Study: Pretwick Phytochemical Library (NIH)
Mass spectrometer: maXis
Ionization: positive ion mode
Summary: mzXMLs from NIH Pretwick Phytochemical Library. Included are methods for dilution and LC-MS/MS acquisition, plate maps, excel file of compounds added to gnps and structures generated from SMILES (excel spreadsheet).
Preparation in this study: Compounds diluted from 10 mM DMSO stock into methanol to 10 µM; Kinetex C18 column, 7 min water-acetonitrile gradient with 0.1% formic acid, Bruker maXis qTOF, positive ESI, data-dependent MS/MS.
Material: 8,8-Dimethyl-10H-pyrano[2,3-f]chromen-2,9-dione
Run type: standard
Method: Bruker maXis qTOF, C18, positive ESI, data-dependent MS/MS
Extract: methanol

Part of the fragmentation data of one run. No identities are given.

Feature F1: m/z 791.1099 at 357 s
* 407.1856 999
* 408.1817 403
* 466.1649 179
* 317.2032 171
* 340.7433 171
* 273.1099 167
* 426.1571 167
* 456.1636 167
* 99.9902 163
* 404.2551 156
* 406.1782 156
* 318.3279 148
* 226.9421 144
* 409.1820 144

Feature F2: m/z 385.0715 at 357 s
* 133.0646 999
* 105.0684 343
* 179.0701 238
* 134.0688 216
* 145.0948 211
* 303.0891 207
* 130.0798 189
* 195.0786 189
* 207.0804 180
* 186.0672 172
* 107.0813 154
* 140.0662 154
* 287.1945 154
* 332.8938 141

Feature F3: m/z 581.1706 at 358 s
* 171.0616 999
* 375.1968 825
* 469.2373 717
* 331.1689 695
* 142.0614 673
* 156.0863 565
* 357.1871 554
* 113.0168 543
* 150.1195 510
* 244.1179 510
* 466.4962 500
* 560.3734 500
* 388.9212 489
* 523.2836 478

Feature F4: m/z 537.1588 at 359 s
* 111.0415 999
* 215.0874 470
* 287.1405 406
* 199.0932 308
* 425.2104 279
* 303.1418 274
* 127.0397 259
* 204.8526 255
* 311.1995 255
* 535.3040 235
* 230.1078 230
* 259.1236 225
* 156.0767 220
* 165.0719 220

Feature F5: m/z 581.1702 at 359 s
* 404.0561 999
* 127.0359 961
* 129.0086 943
* 176.9939 943
* 283.1452 943
* 389.0474 943
* 271.1481 905
* 199.0913 886
* 278.8946 848
* 347.1519 848
* 295.0429 829
* 579.1342 829
* 480.5201 773
* 207.0236 754

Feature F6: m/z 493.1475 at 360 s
* 405.1562 999
* 419.1735 639
* 383.1499 587
* 301.8507 566
* 135.1151 536
* 203.1161 536
* 111.0435 494
* 189.0222 494
* 201.1100 494
* 206.8976 494
* 317.1756 494
* 405.2171 494
* 423.1745 474
* 243.1268 463

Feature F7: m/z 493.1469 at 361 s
* 419.1802 999
* 381.1870 696
* 171.0732 518
* 127.0388 464
* 298.9942 464
* 291.9739 455
* 388.1056 455
* 423.1746 455
* 116.9695 446
* 421.2114 446
* 342.1856 437
* 260.9870 428
* 366.1313 428
* 435.2491 428

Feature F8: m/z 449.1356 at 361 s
* 127.0346 999
* 351.1335 942
* 419.2263 844
* 259.0069 731
* 131.9641 717
* 405.1552 703
* 251.2377 675
* 277.0130 661
* 410.6880 661
* 207.9151 633
* 207.0321 619
* 371.2522 619
* 167.0724 605
* 250.0057 591

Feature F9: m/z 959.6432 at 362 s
* 371.1542 999
* 135.0015 572
* 308.0540 562
* 357.1343 562
* 265.9617 541
* 185.0100 520
* 656.7310 489
* 107.9647 458
* 439.0770 458
* 542.0518 437
* 573.0900 427
* 691.3068 427
* 226.9516 416
* 411.1514 416

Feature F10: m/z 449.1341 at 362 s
* 447.2892 999
* 365.1542 783
* 352.1307 715
* 263.7495 661
* 138.0408 635
* 231.9952 621
* 246.0934 594
* 406.3750 580
* 227.2302 567
* 423.1756 567
* 273.0061 540
* 208.9521 526
* 269.9824 526
* 237.9846 513

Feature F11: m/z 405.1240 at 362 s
* 387.1607 999
* 284.2686 878
* 101.9482 827
* 268.2550 827
* 133.0631 757
* 192.1349 741
* 236.1608 654
* 388.2070 654
* 241.2344 620
* 283.2636 586
* 364.2063 534
* 299.0110 482
* 285.9985 344
* 388.3560 207

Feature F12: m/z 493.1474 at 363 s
* 277.3109 999
* 419.1774 926
* 155.0716 837
* 114.9803 793
* 296.9942 749
* 365.1320 749
* 357.1443 735
* 384.2057 735
* 236.9904 720
* 290.0145 690
* 258.9873 676
* 301.0104 661
* 400.0247 646
* 424.1588 632
